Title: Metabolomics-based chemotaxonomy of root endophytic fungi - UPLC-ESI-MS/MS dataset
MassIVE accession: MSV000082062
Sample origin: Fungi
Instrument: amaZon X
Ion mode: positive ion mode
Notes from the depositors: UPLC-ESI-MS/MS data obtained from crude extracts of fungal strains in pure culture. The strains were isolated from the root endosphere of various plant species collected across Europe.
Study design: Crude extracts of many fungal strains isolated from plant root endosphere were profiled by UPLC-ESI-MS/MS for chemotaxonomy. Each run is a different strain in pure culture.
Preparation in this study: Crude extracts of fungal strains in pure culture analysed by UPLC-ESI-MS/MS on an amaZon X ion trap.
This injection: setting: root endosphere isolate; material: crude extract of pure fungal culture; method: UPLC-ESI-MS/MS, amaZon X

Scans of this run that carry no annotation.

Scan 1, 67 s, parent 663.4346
strong (>30%): 495.2000 551.3038 552.2628 607.3064
medium (5-30%): 336.2243 496.1429 549.1672 553.2699 586.8035 608.2690

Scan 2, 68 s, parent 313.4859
strong (>30%): 153.1471 227.0849 263.0529 267.2397 269.1376 277.1606 293.0352 295.0684 295.9360 296.0922

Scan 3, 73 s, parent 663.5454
strong (>30%): 551.2251 552.2559 607.3289
medium (5-30%): 239.2723 401.8656 495.1851 496.2442 549.1876 608.3126 618.9696

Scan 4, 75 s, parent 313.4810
strong (>30%): 109.0889 123.1068 136.9380 240.9907 257.1434 267.1594 277.1855 285.7132 295.1432 295.7328

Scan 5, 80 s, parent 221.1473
strong (>30%): 137.1466 177.1467
medium (5-30%): 127.0482 165.0523 202.9896

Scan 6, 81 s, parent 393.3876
strong (>30%): 249.1416 267.0492 268.0817 335.1258 376.2546
medium (5-30%): 129.0517 209.2069 225.0198 227.1077 251.1159

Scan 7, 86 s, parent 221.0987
strong (>30%): 135.2407 165.0530
medium (5-30%): 147.3960 177.0201

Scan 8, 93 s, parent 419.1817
strong (>30%): 220.9972 326.0887
medium (5-30%): 148.9587 311.0530 375.9294 386.1152 401.1404 402.2955 404.4599 409.7501

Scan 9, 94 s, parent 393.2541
strong (>30%): 251.1202 268.2269 269.1100 376.2995
medium (5-30%): 211.0467 267.0549 293.1166 335.2060 350.2125 351.0523

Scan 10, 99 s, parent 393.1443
strong (>30%): 149.0441 224.0681 251.1652 268.1043 268.2905 335.2051 375.2044 376.0593 376.2895
medium (5-30%): 377.4000

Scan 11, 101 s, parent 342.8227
strong (>30%): 137.0167 198.9913 206.8655 230.0528 263.0531 267.2087 285.2530 297.0103 311.1289 324.1695

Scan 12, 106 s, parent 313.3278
strong (>30%): 150.0779 178.0530 205.0462 221.1468 227.1440 257.1890 268.9908 295.0532 296.0601 309.2448

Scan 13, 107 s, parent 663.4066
strong (>30%): 495.2025 551.2938 607.2811 608.3792
medium (5-30%): 496.0298 496.2895 552.2927 553.1156 618.1612 631.8991

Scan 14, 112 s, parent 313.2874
strong (>30%): 114.1212 198.9905 211.1004 227.1499 253.0466 257.3174 267.1828 268.1469 294.9030 296.1432

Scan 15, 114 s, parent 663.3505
strong (>30%): 495.2625 551.2631 552.2704 607.3043
medium (5-30%): 336.1324 496.2148 549.2041 617.8328 618.1714 644.0725

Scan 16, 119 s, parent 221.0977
strong (>30%): 145.0840 147.0842 157.1154 160.9905 164.9907 190.9912 201.0216 203.1781
medium (5-30%): 163.1464 172.8294

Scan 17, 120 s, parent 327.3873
strong (>30%): 136.0189 191.0845 231.0209 255.1270 270.9296 283.1155 290.8657 299.0202 308.8973 311.1805

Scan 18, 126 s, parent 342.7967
strong (>30%): 123.0348 127.0533 231.0241 282.2555 285.2631 313.2719 323.2038 323.9043 326.0972 338.8656

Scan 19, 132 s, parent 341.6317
strong (>30%): 230.9967 266.9283 270.8979 277.1154 282.0207 285.1200 295.0840 312.0845 314.2431 323.0788

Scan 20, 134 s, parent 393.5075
strong (>30%): 268.0969 269.2580
medium (5-30%): 199.1002 209.2001 251.2042 267.1351 335.1063 350.0575 361.2792 375.0836

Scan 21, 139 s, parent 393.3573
strong (>30%): 251.1077 267.0814 268.1177 269.1536
medium (5-30%): 199.1131 225.1163 309.1823 376.1678 376.4208 377.2579

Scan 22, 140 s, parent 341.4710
strong (>30%): 109.1081 272.9799 285.2004 312.1475 323.9588
medium (5-30%): 223.0217 241.8968 282.1494 286.2407 312.9908

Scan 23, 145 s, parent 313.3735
strong (>30%): 109.0444 123.0103 137.1715 184.0844 219.1469 225.0447 255.1158 278.2717 291.8340 309.8977

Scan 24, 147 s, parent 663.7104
strong (>30%): 551.2886 552.2176 607.3235
medium (5-30%): 336.1170 495.3030 496.2902 549.3359 552.3719 608.3420 631.1168

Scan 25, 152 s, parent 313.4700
strong (>30%): 109.1056 123.0674 125.1471 188.9594 201.1469 253.0647 254.9982 269.0944 269.2501 297.1299

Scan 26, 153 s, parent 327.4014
strong (>30%): 100.1155 123.0765 199.0223 200.0217 227.8673 307.9826 308.2184 308.9639 309.2445 311.0247

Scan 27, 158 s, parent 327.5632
strong (>30%): 131.0643 199.0384 231.0642 266.0535 281.0850 282.9286 308.2274 309.0023 309.9965 310.3674

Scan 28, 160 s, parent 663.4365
strong (>30%): 551.2313 552.1710 607.3245
medium (5-30%): 495.2350 496.2134 551.7983 567.1555 598.8142 608.2794 644.2034

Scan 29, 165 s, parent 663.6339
strong (>30%): 495.2469 551.2591 552.2697 607.2657 608.2229
medium (5-30%): 496.2191 497.1818 549.2624 638.7690 645.6745

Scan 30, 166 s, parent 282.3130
strong (>30%): 149.0971 245.2720 247.1370 263.2063 265.2426
medium (5-30%): 135.1502 175.1584 248.0531 264.1053 266.1707

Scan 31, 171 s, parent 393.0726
strong (>30%): 148.9247 267.1867 268.1649 269.1146 278.9774 317.8429 369.8911 373.3401 375.1983 376.2957

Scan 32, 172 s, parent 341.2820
strong (>30%): 119.1157 120.1127 124.9914 187.1156 189.1467 235.0845 251.1653 263.1664 265.1496 322.1161

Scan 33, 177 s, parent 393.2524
strong (>30%): 267.1504 268.1109
medium (5-30%): 227.2727 269.0803 310.1337 321.1218 335.2771 375.0276 375.2916 376.0715

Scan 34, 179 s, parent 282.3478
strong (>30%): 191.1902 247.1768 263.1962 265.2341
medium (5-30%): 135.0803 137.1441 149.1269 151.0528 165.1595 245.1423

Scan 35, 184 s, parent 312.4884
strong (>30%): 145.0114 177.0437 188.0321
medium (5-30%): 120.9278 175.0067 177.9382 201.0253 257.1682 293.2401 295.3618

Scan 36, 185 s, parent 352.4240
strong (>30%): 220.0633 334.0858
medium (5-30%): 214.9531 220.9985 277.0594 284.9967 306.9950 316.2013 333.1030 335.0214

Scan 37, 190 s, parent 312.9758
strong (>30%): 108.9932 145.0351 176.9861 188.0207 252.8654 255.1462 257.1985 294.1082 295.1142 296.0361

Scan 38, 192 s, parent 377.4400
strong (>30%): 159.1735 251.1145
medium (5-30%): 197.1231 225.1781 265.1815 293.1613 322.3030 332.0422 359.0197 362.2411

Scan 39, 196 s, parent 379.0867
strong (>30%): 157.0729 197.0411 225.0629 251.0614 253.1264 282.8993 347.1578 351.0226 359.1172 362.2785

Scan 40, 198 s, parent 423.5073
strong (>30%): 290.0651 299.0842 356.9208 370.1500 377.0438 379.1293 404.0236 405.3994 406.1586 407.1415

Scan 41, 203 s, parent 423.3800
strong (>30%): 402.3968 404.1060 405.1156 406.1137 407.1756
medium (5-30%): 311.0540 317.1157 329.1809 391.9703 408.4593

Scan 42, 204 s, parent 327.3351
strong (>30%): 133.0782 177.0274 192.0220 228.1473 230.9603 252.0811 296.2742 297.2404 308.1090 309.1374

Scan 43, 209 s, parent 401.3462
strong (>30%): 133.0611 207.0622 251.0713 286.1790 295.1876 312.9244 313.1286 357.1863 358.0844 382.1204

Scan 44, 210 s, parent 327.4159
strong (>30%): 121.0844 164.0633 167.1153 230.0516 294.0068 297.8438 297.9947 308.0765 310.0235 311.1563

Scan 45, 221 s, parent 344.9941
strong (>30%): 313.0746
medium (5-30%): 169.0718 314.0805 325.0803 327.0782 328.1612
weak (<5%): 212.9645 269.0422 269.9986 326.0968

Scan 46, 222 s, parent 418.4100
strong (>30%): 401.1917
medium (5-30%): 287.0676 402.1475
weak (<5%): 286.1761 288.0228 289.0231 338.1818 373.9622 395.9620 400.2051

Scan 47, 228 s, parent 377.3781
strong (>30%): 243.0303
medium (5-30%): 244.0260 359.0492 360.0692
weak (<5%): 171.9823 200.0868 216.0239 317.9888 335.0569 341.1024

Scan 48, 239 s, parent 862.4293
strong (>30%): 463.0705 600.9852 604.2015 694.3710 702.7405 813.8300 822.8738 824.8931 838.5848 842.9351

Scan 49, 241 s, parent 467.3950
strong (>30%): 233.0387 305.9286 329.3030 332.1656 419.0522 423.0804 448.0564 449.3798 451.0774 457.3363

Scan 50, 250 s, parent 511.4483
strong (>30%): 248.0530 284.9950 329.0724 452.1075 464.2355 467.1980 492.1389 493.1526 494.0819 495.0262

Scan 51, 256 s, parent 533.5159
strong (>30%): 177.0655 215.1157 283.1276 339.1363 445.1938 489.2249
medium (5-30%): 171.0682 221.0240 295.1498 427.2627

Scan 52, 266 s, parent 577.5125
strong (>30%): 215.0083 232.9788 239.1125 251.0458 283.0969 339.1093 489.1090 500.3033 533.2509 559.3350

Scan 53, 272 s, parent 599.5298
strong (>30%): 405.1227 405.3712 511.3579 530.0172 536.8970 555.2396 557.2432 580.0157 581.9596 583.1155

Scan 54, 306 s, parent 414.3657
strong (>30%): 250.9485
medium (5-30%): 251.9471 371.0869 384.0017
weak (<5%): 249.0029 252.9485 289.7585 372.0405 385.0305 396.0882

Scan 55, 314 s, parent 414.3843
strong (>30%): 250.9637 343.2573 395.1375 396.2293 397.0551 398.2860 412.3306
medium (5-30%): 344.0338 371.0574 384.1601

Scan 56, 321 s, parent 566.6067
strong (>30%): 512.1481 530.1871 531.1935 548.2061
medium (5-30%): 274.0657 292.0423 513.2207 547.2070 548.7266 549.1406

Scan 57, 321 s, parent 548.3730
strong (>30%): 292.0770 512.1665 530.1644
medium (5-30%): 274.0608 276.1001 511.6078 513.1287 528.2328 529.6631 531.1492

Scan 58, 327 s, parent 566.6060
strong (>30%): 530.1785 548.1877
medium (5-30%): 292.0584 512.1711 512.7501 513.1450 529.2694 531.1443 547.1439 549.1140

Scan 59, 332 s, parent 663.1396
strong (>30%): 341.0128 343.0268
medium (5-30%): 342.0280 344.0108
weak (<5%): 344.9912 600.1611 607.3809 644.1685 645.1888 646.1221

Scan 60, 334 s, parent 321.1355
strong (>30%): 261.0618 301.0413
medium (5-30%): 263.0311 272.0633 273.0456 302.0298 304.0193
weak (<5%): 262.0565 277.0397 303.0190
